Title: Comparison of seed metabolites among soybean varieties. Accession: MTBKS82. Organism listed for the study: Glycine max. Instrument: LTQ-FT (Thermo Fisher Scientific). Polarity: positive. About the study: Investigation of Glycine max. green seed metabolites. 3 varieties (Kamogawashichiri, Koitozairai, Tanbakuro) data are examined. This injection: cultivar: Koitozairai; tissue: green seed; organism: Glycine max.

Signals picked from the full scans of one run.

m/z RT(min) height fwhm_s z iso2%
1118.689 22.82 3.7e3 95 - -
657.138 22.82 2.9e3 14 - -
415.092 22.82 2.8e3 22 - -
1247.433 22.82 2.7e3 16 - -
774.151 22.82 1.9e3 20 - -
415.063 22.82 1.8e3 10 - -
1102.579 22.82 1.4e3 25 - -
639.177 22.86 5.5e3 14 1 -
657.197 22.86 3.4e3 16 1 -
656.218 22.86 2.9e3 14 - -
266.232 22.86 2.8e3 81 - -
433.080 22.86 2.3e3 22 - -
912.385 22.86 2.0e3 14 - -
415.076 22.86 2.0e3 14 - -
1140.478 22.90 3.4e3 14 - -
536.140 22.97 4.4e3 20 - -
1103.704 22.97 3.4e3 213 - -
378.016 22.97 2.8e3 37 - -
378.029 22.97 2.1e3 53 - -
376.044 22.97 2.1e3 425 - -
1039.119 22.97 2.0e3 16 - -
376.048 22.97 1.7e3 74 - -
1037.076 23.00 6.7e3 16 1 -
173.034 23.00 4.2e3 14 - -
173.033 23.00 3.9e3 12 - -
381.036 23.00 2.4e3 66 - -
173.032 23.00 2.3e3 14 - -
259.560 23.04 7.0e3 18 2 -
259.548 23.04 6.0e3 16 - -
259.544 23.04 5.6e3 14 - -
259.564 23.04 4.9e3 16 - -
173.036 23.04 4.3e3 12 - -
609.170 23.04 3.8e3 12 - -
1037.263 23.04 3.7e3 16 - -
609.120 23.04 3.6e3 20 - -
1127.170 23.04 3.5e3 10 - -
173.034 23.04 2.6e3 10 - -
626.147 23.04 2.0e3 16 - -
259.546 23.07 6.7e3 14 - -
173.037 23.07 4.3e3 10 - -
518.602 23.07 3.8e3 14 - -
259.550 23.07 3.6e3 18 - -
518.593 23.07 3.6e3 16 - -
1127.330 23.07 3.3e3 12 - -
1217.283 23.07 3.2e3 24 - -
591.134 23.07 3.2e3 18 - -
259.540 23.07 2.4e3 12 - -
520.057 23.07 1.9e3 16 - -
519.168 23.10 4.3e3 16 - -
1038.178 23.10 3.6e3 8 - -
173.038 23.10 3.3e3 14 - -
627.154 23.10 2.7e3 16 - -
173.030 23.10 2.1e3 12 - -
1129.222 23.10 2.1e3 12 - -
1037.044 23.10 2.1e3 12 1 -
259.569 23.10 1.8e3 14 - -
1037.010 23.10 1.7e3 14 - -
518.559 23.10 1.1e3 12 - -
609.159 23.13 3.8e3 18 - -
1054.246 23.13 3.6e3 20 - -
520.073 23.13 2.2e3 16 - -
519.203 23.13 1.3e3 14 - -
249.206 23.17 2.4e3 39 - -
1127.387 23.17 2.4e3 18 - -
1101.615 23.17 2.2e3 56 - -
1101.578 23.17 1.7e3 20 - -
380.038 23.24 2.0e3 89 - -
639.156 23.27 6.0e3 15 - -
596.137 23.31 6.1e3 12 - -
597.145 23.31 4.6e3 10 - -
377.041 23.31 2.8e3 28 - -
596.113 23.36 4.9e3 10 - -
579.114 23.36 4.8e3 12 - -
378.039 23.36 3.6e3 24 - -
579.150 23.36 3.4e3 12 - -
1120.730 23.36 2.7e3 10 - -
378.044 23.36 2.2e3 30 - -
1187.407 23.40 3.8e3 10 - -
784.891 23.48 5.8e3 22 - -
773.613 23.48 5.3e3 10 2 -
784.468 23.48 5.0e3 8 3 -
773.813 23.48 4.4e3 18 - -
609.296 23.48 4.2e3 15 - -
965.894 23.48 3.6e3 12 - -
483.078 23.51 6.9e3 10 - -
483.211 23.51 6.6e3 12 - -
1125.223 23.51 6.5e3 8 - -
179.877 23.51 6.4e3 12 - -
483.218 23.51 6.3e3 12 - -
386.665 23.51 6.2e3 12 - -
966.844 23.51 6.1e3 12 - -
889.191 23.51 5.7e3 28 - -
626.173 23.51 5.5e3 12 - -
483.085 23.51 4.4e3 16 - -
784.596 23.54 6.2e3 16 3 -
215.851 23.54 6.0e3 12 - -
483.202 23.54 4.8e3 23 - -
966.276 23.54 4.7e3 22 - -
980.122 23.54 2.9e3 16 - -
376.027 23.57 4.1e3 40 - -
378.021 23.57 2.8e3 50 - -
1118.686 23.61 2.9e3 17 - -
609.305 23.64 4.4e3 28 - -
1111.217 23.71 6.0e3 9 - -
378.047 23.71 2.1e3 50 - -
539.623 23.86 5.5e3 19 - -
269.812 23.86 5.4e3 21 - -
379.039 23.86 4.2e3 62 - -
807.304 23.90 6.6e3 15 - -
1009.644 23.90 5.3e3 13 - -
1009.398 23.90 5.3e3 17 - -
359.751 23.90 4.6e3 24 - -
807.996 23.90 4.2e3 15 - -
539.617 23.90 4.2e3 28 - -
179.876 23.90 3.9e3 17 - -
215.851 23.90 3.2e3 13 - -
1009.532 23.93 5.1e3 19 - -
359.744 23.93 4.4e3 17 - -
215.850 23.93 4.2e3 13 - -
1101.606 23.93 2.2e3 21 - -
1215.538 23.96 6.7e3 8 - -
359.748 23.96 4.8e3 24 - -
1008.392 23.96 3.9e3 13 - -
808.015 23.96 3.0e3 21 - -
1008.356 23.96 2.5e3 15 - -
807.104 24.00 4.8e3 17 - -
1345.614 24.00 4.0e3 22 - -
1215.478 24.00 2.9e3 8 - -
376.019 24.00 2.8e3 26 - -
807.017 24.00 2.6e3 19 - -
266.233 24.00 2.3e3 60 - -
1118.641 24.00 2.1e3 25 - -
807.063 24.00 1.7e3 20 - -
807.196 24.03 6.0e3 17 - -
1009.319 24.03 4.2e3 17 - -
378.039 24.03 4.2e3 38 - -
1009.752 24.03 3.8e3 24 - -
806.904 24.03 2.8e3 13 - -
235.177 24.03 2.7e3 47 - -
806.996 24.03 2.6e3 17 - -
806.942 24.07 2.4e3 18 - -
810.462 24.10 2.8e3 11 - -
773.507 24.10 1.5e3 9 - -
1101.646 24.10 1.4e3 27 - -
269.816 24.14 3.1e3 15 - -
810.828 24.14 2.0e3 43 - -
1119.788 24.14 1.9e3 18 - -
609.229 24.14 1.6e3 81 - -
811.919 24.21 2.8e3 14 - -
376.018 24.25 2.4e3 25 - -
773.174 24.25 1.6e3 23 - -
807.262 24.34 1.1e3 13 - -
810.895 24.38 1.6e3 18 - -
810.849 24.38 1.4e3 34 - -
469.354 24.42 3.0e3 72 - -
785.356 24.42 2.6e3 56 - -
1027.509 24.42 1.9e3 18 - -
1102.787 24.42 1.3e3 96 - -
380.042 24.42 1.2e3 176 - -
1009.420 24.42 1.1e3 19 - -
1141.661 24.47 2.0e3 24 - -
554.151 24.51 3.4e3 11 - -
810.371 24.51 3.1e3 135 - -
304.641 24.51 1.6e3 38 - -
784.579 24.51 1.3e3 32 - -
376.018 24.56 2.2e3 19 - -
807.551 24.56 1.5e3 14 - -
249.206 24.60 2.4e3 117 - -
551.352 24.60 2.0e3 14 - -
1305.616 24.65 2.7e3 29 1 -
1119.776 24.65 1.4e3 24 - -
1008.894 24.65 1.2e3 30 - -
784.736 24.65 1.2e3 22 - -
304.634 24.69 1.8e3 241 - -
1102.578 24.69 1.5e3 88 - -
198.185 24.69 1.2e3 50 - -
811.920 24.74 3.4e3 46 - -
625.295 24.74 2.6e3 11 - -
810.348 24.74 1.5e3 35 - -
1139.614 24.74 1.2e3 49 - -
1139.702 24.74 9.9e2 43 - -
610.296 24.78 1.5e3 16 - -
1191.582 24.83 5.4e3 16 - -
1091.611 24.83 5.2e3 13 - -
1091.401 24.83 2.7e3 11 - -
507.096 24.83 1.3e3 11 - -
224.186 24.87 5.5e3 11 - -
507.113 24.87 5.1e3 13 - -
378.016 24.87 3.0e3 104 - -
1335.624 24.87 2.7e3 35 - -
376.019 24.92 2.1e3 19 - -
807.350 24.92 1.3e3 24 - -
505.134 24.96 5.1e3 16 - -
506.138 24.96 3.5e3 13 - -
810.850 24.96 1.2e3 81 2 -
188.017 24.96 1.0e3 38 - -
1009.281 24.96 8.5e2 29 - -
378.041 25.00 2.8e3 80 - -
376.018 25.05 2.0e3 14 - -
1101.644 25.05 1.3e3 24 - -
